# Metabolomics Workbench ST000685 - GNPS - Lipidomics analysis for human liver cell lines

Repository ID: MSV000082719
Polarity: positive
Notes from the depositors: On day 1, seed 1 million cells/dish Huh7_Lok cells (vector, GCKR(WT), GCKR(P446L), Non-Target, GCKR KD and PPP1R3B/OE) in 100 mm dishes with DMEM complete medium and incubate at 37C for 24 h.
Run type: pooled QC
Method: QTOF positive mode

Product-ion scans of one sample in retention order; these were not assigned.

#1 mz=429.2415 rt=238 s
59.062 = 1.4%
88.111 = 1.3%
89.114 = 0.8%
165.090 = 4.3%
177.090 = 1.6%
181.157 = 0.7%
184.071 = 1.6%
204.960 = 0.7%
219.138 = 0.7%
310.283 = 2.5%
317.086 = 3.2%
340.326 = 0.9%
394.375 = 1.7%
429.240 = 100.0%

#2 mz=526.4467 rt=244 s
88.113 = 100.0%
89.066 = 7.6%
102.132 = 5.8%
133.086 = 4.9%
185.076 = 3.9%
327.202 = 15.5%
413.266 = 14.5%
438.435 = 9.0%
473.448 = 15.6%
508.397 = 22.6%
509.404 = 25.8%
509.461 = 3.2%

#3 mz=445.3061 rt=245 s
149.021 = 1.3%
151.080 = 2.9%
159.078 = 1.3%
165.091 = 15.0%
189.131 = 2.1%
191.105 = 3.6%
205.122 = 3.3%
231.136 = 1.6%
289.294 = 3.5%
301.254 = 3.6%
341.017 = 1.4%
409.334 = 6.3%
427.358 = 15.8%
445.306 = 100.0%

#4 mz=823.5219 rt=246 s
153.090 = 1.7%
184.071 = 3.6%
219.174 = 2.6%
282.108 = 2.8%
310.102 = 23.4%
352.149 = 16.9%
522.185 = 3.4%
570.315 = 7.2%
763.467 = 3.6%
764.495 = 1.3%
766.450 = 1.7%
788.478 = 5.0%
805.557 = 14.0%
823.522 = 100.0%

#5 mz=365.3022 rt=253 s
55.058 = 0.7%
88.117 = 1.8%
123.115 = 1.4%
133.102 = 1.1%
185.040 = 2.6%
185.052 = 0.6%
203.052 = 8.5%
203.068 = 1.3%
305.250 = 1.6%
365.303 = 100.0%

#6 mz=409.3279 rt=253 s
109.102 = 1.7%
149.022 = 12.4%
150.028 = 4.6%
262.148 = 1.6%
280.171 = 2.2%
293.202 = 0.6%
391.323 = 2.5%
391.355 = 6.7%
392.287 = 17.6%
392.343 = 1.3%
409.330 = 100.0%

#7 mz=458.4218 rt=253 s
57.072 = 5.2%
88.112 = 100.0%
377.302 = 17.9%
398.291 = 25.0%
416.305 = 4.7%
441.319 = 53.3%
458.422 = 85.4%

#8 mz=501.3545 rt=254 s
102.132 = 2.1%
148.012 = 6.8%
149.024 = 1.3%
274.271 = 3.4%
441.293 = 4.9%
441.332 = 4.3%
501.353 = 100.0%

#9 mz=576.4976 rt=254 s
81.071 = 4.8%
95.087 = 3.2%
123.123 = 3.0%
137.129 = 5.0%
173.131 = 3.8%
265.213 = 3.0%
279.231 = 66.1%
447.346 = 9.2%
489.408 = 4.1%
523.454 = 10.5%
541.463 = 21.1%
559.476 = 100.0%
576.500 = 89.2%

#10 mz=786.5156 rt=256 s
59.062 = 7.2%
184.072 = 28.0%
483.236 = 1.6%
603.464 = 2.1%
617.317 = 1.2%
701.407 = 1.9%
704.435 = 1.7%
708.733 = 1.2%
756.433 = 1.2%
768.473 = 1.5%
768.557 = 6.2%
768.580 = 2.0%
784.066 = 3.0%
786.520 = 100.0%

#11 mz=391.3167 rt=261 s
149.023 = 100.0%
167.033 = 14.0%
279.158 = 7.1%

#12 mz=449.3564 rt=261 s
59.061 = 31.9%
123.078 = 1.8%
345.016 = 1.0%
389.338 = 4.3%
431.354 = 1.1%
431.389 = 10.2%
449.357 = 100.0%

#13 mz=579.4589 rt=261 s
123.120 = 1.1%
301.140 = 15.5%
413.267 = 1.4%
443.383 = 1.4%
515.481 = 1.0%
519.477 = 1.8%
525.475 = 1.1%
526.464 = 1.7%
543.477 = 4.1%
544.480 = 2.5%
561.447 = 0.9%
561.486 = 8.8%
562.490 = 11.1%
579.456 = 100.0%

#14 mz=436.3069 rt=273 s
71.087 = 3.8%
149.023 = 39.3%
167.034 = 4.7%
279.154 = 4.0%
295.188 = 4.1%
374.275 = 16.0%
376.290 = 81.6%
391.284 = 32.8%
394.299 = 29.1%
395.102 = 4.8%
418.397 = 6.1%
419.236 = 3.7%
419.328 = 3.7%
436.310 = 100.0%

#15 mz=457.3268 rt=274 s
118.126 = 0.7%
155.031 = 2.4%
173.041 = 5.1%
285.168 = 5.0%
397.295 = 14.0%
415.305 = 8.8%
416.282 = 2.1%
457.332 = 100.0%

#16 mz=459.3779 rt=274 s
121.105 = 1.1%
123.116 = 0.5%
207.099 = 4.2%
301.141 = 15.7%
305.246 = 11.3%
399.301 = 3.9%
459.381 = 100.0%

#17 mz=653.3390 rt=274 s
117.011 = 1.8%
147.022 = 2.0%
245.094 = 4.3%
323.176 = 6.8%
383.199 = 1.1%
391.108 = 6.4%
413.265 = 2.2%
447.165 = 7.5%
447.197 = 3.4%
653.339 = 100.0%

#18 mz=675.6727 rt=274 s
125.001 = 3.7%
184.073 = 100.0%
185.077 = 32.6%
186.078 = 16.7%
321.315 = 6.8%
338.344 = 68.6%
616.175 = 20.1%
675.680 = 20.1%

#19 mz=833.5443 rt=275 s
184.072 = 4.8%
217.159 = 4.7%
219.174 = 11.4%
486.222 = 5.0%
524.285 = 2.4%
562.327 = 3.0%
580.332 = 2.5%
592.268 = 14.7%
648.330 = 11.8%
704.393 = 9.4%
742.442 = 5.2%
798.498 = 9.2%
815.573 = 4.8%
833.543 = 100.0%

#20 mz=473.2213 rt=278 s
147.020 = 11.8%
147.116 = 4.2%
165.030 = 4.5%
210.991 = 3.2%
229.002 = 4.0%
249.068 = 5.3%
305.034 = 3.8%
305.130 = 9.4%
361.097 = 9.1%
361.193 = 23.6%
417.160 = 100.0%
417.256 = 14.2%
473.222 = 46.1%

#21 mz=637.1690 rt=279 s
315.059 = 3.5%
337.021 = 5.5%
393.082 = 4.3%
417.084 = 4.0%
469.114 = 4.7%
479.079 = 13.0%
509.182 = 3.2%
525.180 = 15.1%
581.106 = 100.0%
581.244 = 42.3%
621.309 = 10.9%
637.169 = 94.2%

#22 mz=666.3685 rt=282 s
509.185 = 10.3%
565.247 = 8.2%
621.311 = 90.0%
666.368 = 100.0%

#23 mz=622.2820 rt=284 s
223.051 = 21.4%
271.205 = 12.9%
272.209 = 16.6%
279.115 = 20.5%
280.118 = 16.9%
335.178 = 15.9%
336.181 = 22.3%
434.158 = 15.6%
453.123 = 15.7%
454.127 = 33.2%
509.186 = 41.4%
510.190 = 100.0%
565.249 = 14.6%
566.252 = 80.2%

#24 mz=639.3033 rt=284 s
223.051 = 5.8%
271.205 = 3.6%
272.209 = 5.2%
279.114 = 6.3%
280.118 = 5.1%
335.177 = 6.4%
336.181 = 8.3%
454.128 = 11.6%
509.187 = 16.2%
510.190 = 35.0%
565.249 = 7.2%
566.253 = 35.2%
621.311 = 4.9%
622.314 = 100.0%

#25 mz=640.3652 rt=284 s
336.180 = 3.0%
454.126 = 4.4%
455.129 = 4.9%
510.189 = 12.0%
511.192 = 21.9%
566.252 = 4.5%
567.255 = 18.2%
622.315 = 3.4%
623.318 = 100.0%

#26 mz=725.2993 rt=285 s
624.320 = 3.8%
643.293 = 100.0%
684.238 = 21.9%
725.295 = 40.3%

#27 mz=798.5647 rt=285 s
184.073 = 33.2%
780.558 = 100.0%
798.569 = 87.8%

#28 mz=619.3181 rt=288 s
265.097 = 72.2%
337.158 = 100.0%
339.251 = 84.0%
451.101 = 26.9%
478.468 = 24.9%
559.165 = 33.0%
559.301 = 24.0%
559.433 = 35.9%
559.481 = 30.0%
559.801 = 48.0%
601.432 = 43.5%
601.472 = 43.5%
601.521 = 31.1%
602.417 = 31.1%

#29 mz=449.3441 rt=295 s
59.062 = 100.0%
389.024 = 14.7%
389.298 = 19.6%
431.350 = 12.9%

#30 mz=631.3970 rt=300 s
208.041 = 2.1%
472.329 = 1.1%
500.321 = 3.8%
572.375 = 3.5%
631.400 = 100.0%
